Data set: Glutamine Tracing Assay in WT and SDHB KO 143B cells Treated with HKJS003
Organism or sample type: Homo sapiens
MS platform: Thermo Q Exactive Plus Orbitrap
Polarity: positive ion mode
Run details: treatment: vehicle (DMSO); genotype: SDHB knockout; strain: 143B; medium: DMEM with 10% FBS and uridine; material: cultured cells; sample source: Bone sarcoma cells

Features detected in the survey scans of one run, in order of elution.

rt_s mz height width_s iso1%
347 156.042 1.6e5 11 -
347 134.031 1.4e5 14 -
347 280.139 1.2e5 16 -
347 105.050 1.2e5 14 -
347 235.165 1.0e5 7 -
347 257.147 9.9e4 10 -
347 97.065 8.7e4 19 -
347 160.076 8.0e4 19 -
347 189.067 8.0e4 16 -
347 85.011 7.7e4 14 -
347 109.102 6.2e4 70 -
347 155.118 4.7e4 46 -
349 87.027 4.8e5 13 -
349 119.084 3.5e5 14 -
349 81.045 3.0e5 260 -
349 193.134 8.4e4 56 -
349 261.121 7.6e4 19 -
349 171.145 7.6e4 11 -
349 191.085 6.8e4 14 -
349 213.160 6.7e4 111 -
349 213.094 6.3e4 42 -
349 240.142 5.5e4 27 -
349 95.086 4.9e4 108 -
350 159.092 4.7e5 14 -
350 154.990 1.3e5 6 -
350 377.011 7.7e4 11 -
350 131.156 7.4e4 16 -
350 153.051 7.2e4 7 -
350 100.040 6.2e4 13 -
350 285.119 5.9e4 13 -
352 144.081 3.7e5 17 -
352 150.064 3.5e5 13 -
352 132.081 3.3e5 14 -
352 243.053 3.1e5 13 -
352 140.068 2.8e5 14 -
352 118.078 1.9e5 16 -
352 126.067 1.3e5 17 -
352 118.095 1.2e5 17 -
352 105.037 9.5e4 13 -
352 150.046 9.4e4 9 -
